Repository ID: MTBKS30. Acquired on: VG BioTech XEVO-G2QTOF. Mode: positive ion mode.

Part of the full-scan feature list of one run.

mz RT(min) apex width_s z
917.256 3.72 3.3e2 3 -
689.234 3.73 4.4e1 2 -
788.203 3.73 8.6e1 2 -
493.183 3.75 6.0e1 2 -
93.069 3.78 4.3e2 3 -
224.164 3.79 5.0e3 3 1
124.111 3.79 1.5e3 3 -
91.053 3.79 6.8e1 2 -
95.086 3.79 4.5e1 3 -
612.192 3.85 2.9e2 3 -
132.009 3.85 4.5e1 3 -
566.182 3.85 3.5e1 4 -
463.180 3.86 1.5e2 4 -
225.088 3.86 5.8e1 3 -
479.169 3.86 5.7e1 4 -
473.158 3.86 4.2e2 3 -
492.183 3.86 3.1e2 3 -
145.066 3.86 1.3e2 4 -
187.074 3.86 7.7e1 3 -
648.213 3.87 1.8e4 4 1
630.202 3.87 7.9e3 4 1
491.172 3.87 1.0e3 5 -
122.027 3.87 7.0e2 4 -
473.164 3.87 2.7e2 3 -
445.164 3.87 1.7e2 2 -
159.078 3.87 1.3e2 5 -
427.154 3.87 1.0e2 3 -
213.089 3.87 7.4e1 7 -
511.168 3.87 5.7e1 6 -
355.178 3.87 3.7e1 3 -
481.146 3.87 3.7e1 4 -
509.182 3.88 3.9e3 4 1
584.197 3.88 5.1e2 4 -
541.157 3.88 2.6e2 4 -
147.077 3.88 2.4e2 4 -
651.231 3.88 1.8e2 8 -
263.095 3.88 4.8e1 3 -
652.203 3.90 1.2e2 4 -
633.180 3.90 5.1e1 4 -
124.023 3.90 4.1e1 4 -
777.255 4.03 1.5e3 4 -
287.055 4.11 1.6e4 4 1
449.108 4.11 4.1e3 4 1
463.175 4.41 1.2e2 3 -
122.026 4.42 2.9e2 3 -
509.192 4.42 2.7e2 5 1
612.195 4.42 7.8e1 2 -
491.166 4.42 1.9e2 2 -
492.178 4.42 9.7e1 3 -
651.238 4.42 8.4e1 4 -
648.212 4.43 3.5e3 4 1
650.243 4.43 1.3e2 5 -
511.184 4.49 4.5e1 13 -
630.202 4.51 1.7e3 4 1
463.187 4.51 9.8e1 4 -
492.169 4.52 1.1e2 4 -
197.098 4.52 8.5e1 3 -
509.181 4.53 8.7e2 5 1
648.211 4.54 3.6e3 5 1
122.026 4.54 3.6e2 5 -
631.192 4.55 2.3e2 3 -
463.171 4.55 1.6e2 5 -
493.177 4.64 2.2e2 4 -
511.203 4.64 1.0e2 4 -
510.182 4.65 1.7e2 2 -
475.173 4.65 7.4e1 3 -
632.216 4.66 4.3e3 3 1
630.200 4.66 3.1e2 2 -
614.211 4.66 2.5e2 3 1
631.198 4.66 2.3e2 3 -
614.187 4.66 8.3e1 3 -
476.178 4.66 4.1e1 3 -
494.185 4.67 1.4e2 3 -
631.224 4.67 9.0e1 3 -
464.187 4.77 3.4e1 3 -
649.217 4.78 3.8e3 3 1
630.189 4.78 2.6e2 4 -
492.179 4.78 1.7e2 4 -
463.175 4.78 1.5e2 5 -
429.155 4.78 8.2e1 4 -
88.039 4.78 6.6e1 3 -
527.196 4.79 9.0e2 6 -
491.177 4.79 2.7e2 3 -
499.183 4.79 1.7e2 6 -
509.183 4.83 2.0e3 9 1
527.189 4.88 1.8e3 5 -
631.195 4.88 9.1e2 4 -
491.165 4.88 4.7e2 10 1
147.085 4.88 6.2e1 7 -
648.212 4.89 1.4e4 4 1
122.026 4.89 1.7e3 4 -
630.203 4.89 1.6e3 2 -
481.185 4.89 6.2e2 3 -
510.177 4.89 3.6e2 5 -
171.080 4.89 1.3e2 5 -
491.169 5.02 1.5e2 4 -
527.208 5.02 7.9e1 4 -
607.146 5.02 4.2e2 3 1
509.179 5.02 3.3e2 4 1
491.155 5.03 7.9e1 4 -
491.190 5.04 8.2e1 4 -
527.184 5.06 8.0e1 3 -
491.174 5.20 2.3e2 5 -
171.079 5.20 6.8e1 4 -
509.181 5.21 2.0e3 5 1
147.082 5.21 3.8e1 6 -
341.153 5.22 7.2e1 5 -
511.206 5.25 7.0e1 8 -
183.079 5.25 3.9e1 8 -
452.173 5.27 1.3e2 4 -
493.185 5.28 5.8e2 7 -
475.176 5.29 2.4e2 4 -
494.199 5.29 8.2e1 5 -
159.084 5.29 6.0e1 5 -
593.146 5.34 4.9e1 6 -
481.180 5.43 3.5e2 10 -
491.172 5.44 1.7e2 9 -
451.146 5.44 7.1e1 6 -
145.063 5.44 2.6e1 4 -
499.199 5.45 1.2e2 8 -
163.072 5.45 3.6e1 6 -
527.191 5.46 2.0e3 9 1
463.183 5.46 1.1e2 8 -
510.174 5.46 7.4e1 8 -
509.183 5.47 6.6e2 6 -
492.173 5.51 1.1e2 4 -
473.158 5.52 5.9e1 9 -
500.204 5.52 5.4e1 6 -
482.194 5.53 1.0e2 3 -
485.190 5.53 5.9e1 8 -
143.084 5.54 3.8e1 9 -
674.227 5.63 6.9e2 1 -
493.181 5.64 2.2e2 1 -
676.234 5.64 9.1e1 1 -
674.244 5.65 3.4e2 2 -
122.024 5.66 6.0e1 2 -
463.173 5.69 1.5e2 3 -
509.181 5.70 5.6e2 4 1
491.159 5.72 6.6e1 3 -
484.212 5.79 3.1e2 4 -
609.166 5.80 7.7e2 9 -
447.193 5.80 5.1e1 7 -
483.201 5.81 1.8e3 9 -
171.081 5.81 2.7e1 9 -
475.182 5.81 2.2e1 4 -
493.183 5.82 2.6e2 8 -
511.197 5.82 1.8e2 6 1
591.150 5.82 1.3e2 7 -
465.198 5.83 2.0e2 9 -
610.172 5.83 1.7e2 10 -
591.162 5.83 1.2e2 5 -
484.205 5.85 5.6e2 7 1
493.173 5.85 2.5e2 6 -
610.190 5.92 8.1e1 11 -
509.183 6.00 4.7e2 4 1
491.172 6.03 4.6e2 3 -
171.080 6.04 3.8e1 2 -
492.174 6.04 2.0e2 4 -
509.176 6.04 2.9e2 2 -
510.196 6.04 1.1e2 4 -
623.223 6.08 8.6e1 1 -
525.221 6.10 5.1e1 1 -
496.239 6.10 4.7e1 2 -
623.201 6.11 1.3e2 4 -
623.181 6.11 8.7e1 1 -
497.245 6.13 6.8e1 1 -
676.247 6.22 1.2e2 0 -
676.219 6.22 2.6e2 1 -
513.214 6.23 6.5e1 1 -
675.228 6.24 7.1e2 2 -
476.184 6.24 8.3e1 1 -
677.215 6.24 6.3e1 2 -
465.200 6.24 3.9e1 1 -
494.188 6.24 1.8e2 2 -
483.185 6.24 5.8e1 1 -
511.203 6.24 7.1e2 2 -
483.202 6.24 1.5e2 1 -
674.229 6.25 2.5e3 3 1
164.034 6.25 3.8e2 2 -
511.186 6.25 4.4e2 1 -
493.186 6.25 4.2e2 3 -
676.254 6.25 1.4e2 3 -
475.165 6.25 9.8e1 1 -
483.213 6.26 6.6e1 1 -
122.026 6.26 1.2e2 1 -
675.235 6.27 4.6e2 1 -
511.203 6.28 2.5e2 1 -
509.179 6.34 4.8e2 4 -
510.189 6.34 3.4e2 3 -
493.183 6.43 1.5e2 2 -
164.039 6.43 1.4e2 2 -
675.227 6.43 1.2e2 3 -
512.204 6.43 8.4e1 2 -
493.176 6.44 1.0e2 2 -
674.233 6.44 4.1e2 2 -
164.031 6.45 4.5e1 1 -
511.195 6.45 1.8e2 4 -
510.194 6.58 2.1e2 3 -
491.174 6.60 2.7e2 5 -
437.160 6.60 8.3e1 3 -
466.149 6.60 3.7e1 3 -
465.155 6.62 2.2e2 3 -
529.219 6.62 8.4e1 4 -
527.192 6.62 2.0e3 4 1
509.183 6.62 1.2e3 4 1
493.185 6.62 2.3e2 3 -
463.179 6.62 7.7e1 4 -
510.176 6.63 2.9e2 4 -
211.073 6.63 5.5e1 5 -
93.033 7.44 6.1e1 3 -
369.159 7.68 3.7e1 3 -
171.079 7.69 2.0e2 2 -
209.100 7.69 4.8e1 1 -
494.187 7.70 4.5e2 4 1
387.159 7.70 9.3e1 3 -
451.173 7.70 2.4e2 4 1
181.101 7.70 5.7e1 3 -
511.198 7.71 2.6e3 4 1
475.183 7.71 2.4e2 4 -
185.096 7.71 7.6e1 3 -
433.172 7.71 6.7e1 3 -
493.187 7.72 1.8e3 4 -
512.195 7.72 7.1e2 3 -
143.083 7.72 1.2e2 2 -
476.195 7.72 8.3e1 3 -
429.183 7.72 3.5e1 5 -
513.184 7.73 8.3e1 2 -
457.176 7.73 4.0e1 4 -
169.066 7.73 3.9e1 4 -
209.091 7.74 4.0e1 4 -
183.082 7.74 3.9e1 5 -
124.113 11.16 8.4e1 7 -
226.178 11.19 4.8e1 5 -
93.069 11.24 7.4e1 2 -
224.165 11.33 2.7e2 6 -
607.292 11.39 9.8e2 2 -
147.928 11.64 2.0e2 4 -
149.930 11.67 1.7e2 16 -
147.932 11.73 2.2e2 5 -
106.902 11.78 6.0e1 8 -
106.905 11.93 9.4e1 1 -
149.933 11.95 1.5e2 6 -
147.927 11.96 1.4e2 4 -
149.928 12.06 1.1e2 5 -
149.930 12.15 1.6e2 4 -
106.904 12.15 9.2e1 5 -
149.929 12.22 1.3e2 2 -
149.932 12.31 2.0e2 3 -
149.927 12.36 1.0e2 6 -
149.931 12.36 2.2e2 3 -
149.932 12.54 1.1e2 4 -
108.903 12.67 9.1e1 6 -
147.929 12.70 1.3e2 8 -
149.929 12.74 1.5e2 4 -
147.933 12.75 6.2e1 2 -
97.968 13.19 7.2e1 3 -
141.957 13.20 3.0e1 4 -
97.970 13.46 4.0e1 6 -
97.966 13.66 4.8e1 4 -
97.970 13.72 1.1e2 2 -
97.969 13.79 2.0e1 4 -
97.969 14.86 6.6e1 5 -
